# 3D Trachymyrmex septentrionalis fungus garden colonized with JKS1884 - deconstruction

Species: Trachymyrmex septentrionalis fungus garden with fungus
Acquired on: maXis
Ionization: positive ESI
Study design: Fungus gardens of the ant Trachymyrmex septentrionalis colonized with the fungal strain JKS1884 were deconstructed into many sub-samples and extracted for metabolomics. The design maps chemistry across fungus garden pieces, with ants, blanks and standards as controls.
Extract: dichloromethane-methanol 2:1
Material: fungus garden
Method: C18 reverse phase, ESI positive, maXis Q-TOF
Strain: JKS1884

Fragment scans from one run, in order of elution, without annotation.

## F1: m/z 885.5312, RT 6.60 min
mz <- c(184.0735, 256.1314, 355.1977, 445.3793, 454.2646, 648.4033, 649.4089, 667.3828, 681.3888, 682.3870)
intensity <- c(525, 263, 298, 189, 999, 992, 191, 176, 360, 215)

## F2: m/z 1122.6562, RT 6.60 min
mz <- c(369.2119, 454.2632, 455.2656, 468.2819, 582.3232, 681.3908, 682.3892, 752.4285, 753.4310, 837.4791)
intensity <- c(143, 999, 189, 179, 133, 691, 135, 159, 199, 250)

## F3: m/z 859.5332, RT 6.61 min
mz <- c(296.1958, 355.1968, 381.2482, 454.2644, 455.2702, 509.3069, 626.4237, 627.4276, 667.3756, 738.4125)
intensity <- c(343, 850, 365, 999, 332, 287, 960, 372, 563, 280)

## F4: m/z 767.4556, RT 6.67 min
mz <- c(333.2057, 349.1642, 389.2286, 447.2342, 461.2471, 467.3159, 468.3137, 573.3412, 607.3425, 767.4543)
intensity <- c(468, 369, 323, 689, 516, 999, 348, 575, 550, 660)

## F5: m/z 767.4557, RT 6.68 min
mz <- c(221.1120, 263.1227, 335.1463, 445.2562, 447.2353, 461.2493, 519.2510, 573.3401, 607.3408, 767.4515)
intensity <- c(379, 389, 352, 526, 999, 904, 406, 605, 910, 753)

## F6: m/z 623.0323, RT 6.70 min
mz <- c(331.9538, 393.9691, 413.9777, 415.9723, 455.9874, 475.9948, 477.9892, 540.0063, 558.0164, 623.0315)
intensity <- c(139, 270, 160, 140, 215, 249, 416, 999, 342, 963)

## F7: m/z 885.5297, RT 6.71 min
mz <- c(270.1456, 296.1977, 369.2131, 454.2647, 455.2650, 648.4058, 649.4026, 681.3940, 682.3903, 837.4840)
intensity <- c(211, 197, 373, 874, 229, 999, 242, 343, 191, 187)

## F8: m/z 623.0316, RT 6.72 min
mz <- c(393.9696, 413.9753, 415.9711, 455.9859, 475.9924, 477.9884, 540.0047, 541.0056, 558.0148, 623.0318)
intensity <- c(231, 147, 127, 215, 244, 379, 999, 117, 321, 861)

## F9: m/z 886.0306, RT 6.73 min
mz <- c(270.1450, 369.2124, 413.2845, 468.2829, 469.2910, 626.4174, 634.3835, 648.4077, 649.4193, 695.4186)
intensity <- c(453, 401, 351, 999, 366, 186, 463, 583, 326, 280)

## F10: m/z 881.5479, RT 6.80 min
mz <- c(184.0743, 256.1295, 296.1916, 357.2069, 369.2122, 454.2715, 468.2782, 510.3039, 626.4163, 682.3922)
intensity <- c(999, 189, 225, 116, 263, 181, 407, 123, 140, 134)

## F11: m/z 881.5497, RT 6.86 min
mz <- c(184.0737, 270.1451, 369.2137, 381.2505, 468.2818, 469.2809, 626.4263, 627.4237, 695.4080, 851.5056)
intensity <- c(304, 249, 526, 282, 999, 346, 604, 218, 382, 177)

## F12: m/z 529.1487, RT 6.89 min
mz <- c(413.1010, 414.1084, 439.1146, 441.0967, 457.1287, 458.1319, 467.1064, 485.1211, 486.1263, 529.1450)
intensity <- c(467, 115, 99, 110, 999, 318, 151, 971, 305, 737)

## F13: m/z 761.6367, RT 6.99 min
mz <- c(164.1051, 192.1380, 221.1761, 222.1803, 250.1768, 262.1778, 263.1821, 374.3023, 392.3131, 393.3146)
intensity <- c(45, 53, 207, 60, 89, 999, 124, 118, 773, 235)

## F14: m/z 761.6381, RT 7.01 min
mz <- c(262.1773, 263.1798, 374.3017, 392.3122, 393.3162)
intensity <- c(999, 146, 77, 346, 100)

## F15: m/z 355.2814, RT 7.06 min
mz <- c(100.1108, 296.3316, 297.3325, 311.2956, 338.3769, 339.3790, 355.2801)
intensity <- c(62, 233, 87, 39, 796, 196, 999)

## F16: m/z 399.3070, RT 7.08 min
mz <- c(117.9634, 131.0849, 142.1267, 154.1287, 199.1456, 212.9118, 303.1934, 311.2904, 355.3024, 399.3082)
intensity <- c(51, 60, 63, 54, 53, 57, 56, 155, 59, 999)

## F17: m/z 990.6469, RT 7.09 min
mz <- c(497.2769, 515.3298, 519.2617, 531.2827, 744.5016, 745.5016, 930.6273, 931.6192, 988.6231, 990.6472)
intensity <- c(11, 8, 36, 10, 77, 36, 18, 10, 9, 999)

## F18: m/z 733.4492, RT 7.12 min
mz <- c(184.0733, 207.0988, 263.1258, 322.1420, 335.2224, 407.2387, 447.2344, 448.2411, 487.2659, 575.3508)
intensity <- c(209, 347, 273, 162, 169, 172, 999, 167, 217, 458)

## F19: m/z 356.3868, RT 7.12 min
mz <- c(100.1139, 123.1194, 296.3331, 297.3345, 311.2957, 338.3767, 339.3844, 354.3731, 356.3883)
intensity <- c(61, 50, 261, 41, 53, 999, 197, 46, 112)

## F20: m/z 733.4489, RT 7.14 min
mz <- c(184.0765, 207.0975, 263.1254, 333.2015, 335.1419, 447.2360, 448.2357, 487.2614, 559.2803, 575.3568)
intensity <- c(591, 196, 296, 206, 270, 999, 244, 266, 317, 360)

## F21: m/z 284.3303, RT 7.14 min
mz <- c(107.0503, 121.1096, 135.0821, 145.0651, 158.0721, 159.0819, 173.0965, 195.1129, 201.1267, 284.3274)
intensity <- c(64, 65, 132, 115, 70, 72, 120, 66, 229, 999)

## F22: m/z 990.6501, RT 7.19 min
mz <- c(215.1478, 448.3104, 453.3107, 531.2687, 744.5002, 745.4998, 746.5043, 804.5045, 930.6251, 990.6473)
intensity <- c(8, 5, 5, 7, 67, 33, 8, 6, 11, 999)

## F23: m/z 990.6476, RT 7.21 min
mz <- c(183.1581, 184.0689, 275.1656, 363.2066, 411.3595, 503.2702, 531.2808, 744.5015, 745.4816, 990.6415)
intensity <- c(65, 72, 76, 65, 66, 53, 99, 62, 68, 999)

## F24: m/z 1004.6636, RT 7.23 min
mz <- c(368.2580, 758.5173, 759.5161, 760.5198, 944.6385, 945.6375, 1004.6625)
intensity <- c(6, 62, 24, 5, 17, 8, 999)

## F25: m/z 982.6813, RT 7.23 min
mz <- c(255.1699, 270.2173, 340.2590, 368.2538, 369.2557, 467.3239, 468.3256, 524.3441, 525.3484, 637.4288)
intensity <- c(281, 154, 384, 999, 238, 899, 248, 796, 188, 226)

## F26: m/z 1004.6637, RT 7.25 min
mz <- c(138.1028, 279.2311, 362.2045, 378.1964, 450.3583, 758.5374, 759.5173, 944.6264, 1002.6393, 1004.6661)
intensity <- c(18, 24, 20, 18, 18, 76, 20, 32, 51, 999)

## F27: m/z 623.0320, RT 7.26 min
mz <- c(331.9534, 393.9712, 413.9756, 415.9739, 455.9880, 475.9932, 477.9905, 540.0065, 558.0159, 623.0336)
intensity <- c(117, 188, 137, 136, 188, 190, 337, 964, 307, 999)

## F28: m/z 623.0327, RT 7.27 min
mz <- c(393.9702, 413.9760, 415.9705, 455.9878, 475.9926, 477.9888, 540.0057, 541.0067, 558.0172, 623.0317)
intensity <- c(236, 150, 137, 185, 225, 419, 999, 116, 385, 955)

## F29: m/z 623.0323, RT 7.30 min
mz <- c(331.9536, 393.9687, 413.9748, 415.9725, 455.9886, 475.9924, 477.9886, 540.0059, 558.0171, 623.0316)
intensity <- c(132, 226, 147, 166, 213, 239, 359, 945, 322, 999)

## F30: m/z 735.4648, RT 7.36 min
mz <- c(263.1257, 335.2180, 407.2383, 423.2336, 463.2655, 487.2666, 501.2804, 557.3466, 575.3546, 647.3741)
intensity <- c(401, 532, 564, 716, 441, 999, 397, 552, 839, 706)

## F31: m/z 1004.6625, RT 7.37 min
mz <- c(247.1514, 531.3773, 538.3435, 758.5206, 759.5217, 760.5264, 818.5236, 944.6477, 945.6465, 1004.6660)
intensity <- c(5, 6, 6, 66, 26, 9, 5, 9, 8, 999)

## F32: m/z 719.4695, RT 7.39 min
mz <- c(207.1000, 263.1241, 335.2199, 423.2325, 447.2341, 559.3565, 575.3545, 591.3511, 631.3789, 719.4772)
intensity <- c(558, 629, 534, 999, 991, 979, 892, 993, 811, 550)

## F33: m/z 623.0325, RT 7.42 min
mz <- c(393.9694, 413.9777, 415.9714, 455.9879, 475.9952, 477.9898, 540.0063, 541.0091, 558.0170, 623.0327)
intensity <- c(204, 175, 139, 191, 209, 381, 999, 131, 315, 927)

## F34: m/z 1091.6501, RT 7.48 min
mz <- c(331.1874, 589.3420, 617.3586, 666.6451, 667.6469, 931.5237, 933.5668, 987.6033, 1089.6346, 1091.6536)
intensity <- c(245, 327, 250, 738, 363, 337, 378, 207, 380, 999)

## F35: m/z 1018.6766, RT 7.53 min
mz <- c(184.0733, 193.1178, 195.1035, 204.0900, 289.1771, 599.3312, 615.3902, 629.3750, 744.4903, 1018.6841)
intensity <- c(78, 71, 58, 58, 103, 64, 60, 59, 81, 999)

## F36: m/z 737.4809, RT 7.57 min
mz <- c(223.1310, 263.1230, 333.2005, 335.1443, 407.2403, 423.2352, 435.2327, 461.2538, 577.3733, 737.4785)
intensity <- c(999, 771, 514, 504, 497, 739, 659, 506, 849, 849)

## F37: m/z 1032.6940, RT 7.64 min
mz <- c(259.1742, 758.5164, 759.5186, 760.5241, 944.6409, 945.6822, 1030.6829, 1032.6963)
intensity <- c(6, 56, 22, 5, 12, 6, 5, 999)

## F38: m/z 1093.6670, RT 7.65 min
mz <- c(333.2060, 589.3376, 627.3442, 933.5576, 934.5641, 947.5756, 1005.5792, 1006.5846, 1059.6613, 1093.6683)
intensity <- c(89, 149, 78, 242, 147, 78, 127, 75, 81, 999)

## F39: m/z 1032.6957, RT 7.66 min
mz <- c(109.1045, 149.1310, 151.1106, 259.1711, 260.1786, 277.2118, 758.5043, 759.5319, 1030.7073, 1032.6967)
intensity <- c(37, 29, 36, 82, 60, 29, 76, 57, 28, 999)

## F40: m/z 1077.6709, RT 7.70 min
mz <- c(753.4590, 771.4541, 915.5508, 917.5574, 918.5658, 931.5759, 989.5790, 990.5799, 1075.6583, 1077.6711)
intensity <- c(68, 73, 79, 163, 94, 86, 122, 89, 188, 999)

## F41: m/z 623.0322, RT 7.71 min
mz <- c(393.9700, 413.9766, 415.9731, 455.9863, 475.9940, 477.9886, 540.0059, 541.0108, 558.0161, 623.0317)
intensity <- c(206, 149, 133, 165, 234, 377, 974, 116, 366, 999)

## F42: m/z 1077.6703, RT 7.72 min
mz <- c(333.2074, 755.4611, 757.4442, 771.4673, 773.4433, 917.5565, 918.5552, 933.5559, 1075.6541, 1077.6693)
intensity <- c(89, 100, 115, 110, 84, 241, 161, 96, 182, 999)

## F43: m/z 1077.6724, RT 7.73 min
mz <- c(333.2050, 571.3273, 603.3428, 627.3622, 755.4615, 771.4622, 917.5541, 918.5654, 1075.6588, 1077.6702)
intensity <- c(163, 192, 187, 163, 193, 170, 405, 178, 397, 999)

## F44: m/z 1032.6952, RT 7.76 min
mz <- c(255.0823, 259.1693, 260.1728, 411.3240, 758.5049, 759.5139, 969.5685, 1002.5772, 1003.5748, 1032.6963)
intensity <- c(17, 159, 33, 22, 58, 28, 21, 53, 22, 999)

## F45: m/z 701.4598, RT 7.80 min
mz <- c(209.1150, 223.1299, 247.1309, 303.1548, 351.1786, 463.2659, 503.2966, 527.2985, 567.3285, 613.3718)
intensity <- c(468, 474, 449, 483, 511, 467, 633, 492, 585, 999)

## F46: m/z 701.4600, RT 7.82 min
mz <- c(247.1297, 303.1559, 333.2039, 335.2175, 463.2663, 487.2693, 527.2990, 567.3258, 613.3681, 615.3884)
intensity <- c(678, 579, 606, 658, 873, 823, 999, 574, 688, 669)

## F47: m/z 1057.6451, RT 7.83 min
mz <- c(519.2877, 589.3359, 613.3340, 629.3644, 641.3672, 683.4112, 723.4404, 741.4592, 899.5494, 1057.6470)
intensity <- c(296, 877, 325, 378, 300, 391, 306, 531, 626, 999)

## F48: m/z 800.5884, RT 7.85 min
mz <- c(236.1493, 456.3676, 474.3768, 475.3833, 640.4773, 641.4805, 654.4920, 732.5750, 748.5744, 749.5773)
intensity <- c(520, 198, 999, 285, 546, 223, 262, 333, 458, 243)

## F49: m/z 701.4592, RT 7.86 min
mz <- c(223.1317, 263.1281, 335.1495, 447.2312, 487.2654, 525.2771, 527.3008, 573.3402, 575.3580, 613.3728)
intensity <- c(302, 448, 315, 612, 811, 323, 999, 487, 466, 686)

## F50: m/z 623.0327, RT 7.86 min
mz <- c(331.9541, 393.9708, 413.9760, 415.9705, 455.9861, 475.9950, 477.9887, 540.0063, 558.0174, 623.0327)
intensity <- c(124, 226, 130, 157, 190, 253, 403, 999, 357, 867)

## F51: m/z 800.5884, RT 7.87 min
mz <- c(236.1486, 456.3693, 474.3767, 475.3795, 640.4803, 641.4866, 654.4982, 732.5853, 748.5696, 749.5755)
intensity <- c(575, 225, 999, 318, 509, 214, 215, 236, 303, 218)

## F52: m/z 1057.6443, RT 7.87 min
mz <- c(333.2062, 491.2612, 739.4424, 741.4525, 865.5413, 899.5516, 901.5706, 1011.5996, 1012.6085, 1057.6449)
intensity <- c(300, 301, 305, 349, 301, 518, 387, 337, 342, 999)

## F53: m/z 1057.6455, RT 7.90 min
mz <- c(331.1833, 629.3676, 653.3717, 683.4153, 739.4605, 781.4897, 811.4714, 899.5536, 901.5665, 1057.6423)
intensity <- c(315, 292, 270, 299, 282, 340, 301, 297, 277, 999)

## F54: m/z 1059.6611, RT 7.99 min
mz <- c(571.3569, 629.3646, 643.3759, 741.4490, 813.4706, 901.5744, 902.5709, 971.5740, 972.5792, 1059.6582)
intensity <- c(159, 222, 183, 236, 335, 345, 201, 288, 186, 999)

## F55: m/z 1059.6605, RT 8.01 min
mz <- c(589.3315, 601.3278, 629.3720, 723.4540, 741.4557, 755.4682, 901.5681, 971.5618, 1013.6250, 1059.6639)
intensity <- c(408, 194, 292, 263, 310, 218, 485, 199, 245, 999)

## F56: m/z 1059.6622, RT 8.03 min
mz <- c(573.3448, 589.3367, 613.3376, 627.3552, 773.4458, 901.5613, 971.5832, 1013.6126, 1025.6561, 1059.6602)
intensity <- c(197, 316, 256, 238, 222, 397, 195, 205, 224, 999)

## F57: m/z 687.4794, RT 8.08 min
mz <- c(207.0984, 317.2090, 375.2515, 559.3604, 560.3635, 561.3705, 597.3693, 598.3796, 669.4645, 687.4830)
intensity <- c(195, 203, 150, 999, 271, 169, 227, 160, 99, 173)

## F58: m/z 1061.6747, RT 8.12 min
mz <- c(333.2039, 629.3589, 755.4697, 813.4760, 901.5628, 973.5877, 974.5946, 975.5966, 1059.6611, 1061.6797)
intensity <- c(91, 119, 99, 99, 131, 673, 397, 136, 117, 999)

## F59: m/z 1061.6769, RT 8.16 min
mz <- c(333.2010, 589.3385, 629.3681, 755.4709, 813.4770, 901.5674, 973.5880, 974.5918, 975.5955, 1061.6793)
intensity <- c(124, 111, 108, 114, 167, 142, 606, 293, 115, 999)

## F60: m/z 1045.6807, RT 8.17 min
mz <- c(279.1618, 505.2753, 755.4636, 797.5011, 811.5073, 885.5797, 957.5851, 958.5885, 1043.6577, 1045.6794)
intensity <- c(140, 138, 165, 139, 139, 155, 552, 345, 196, 999)
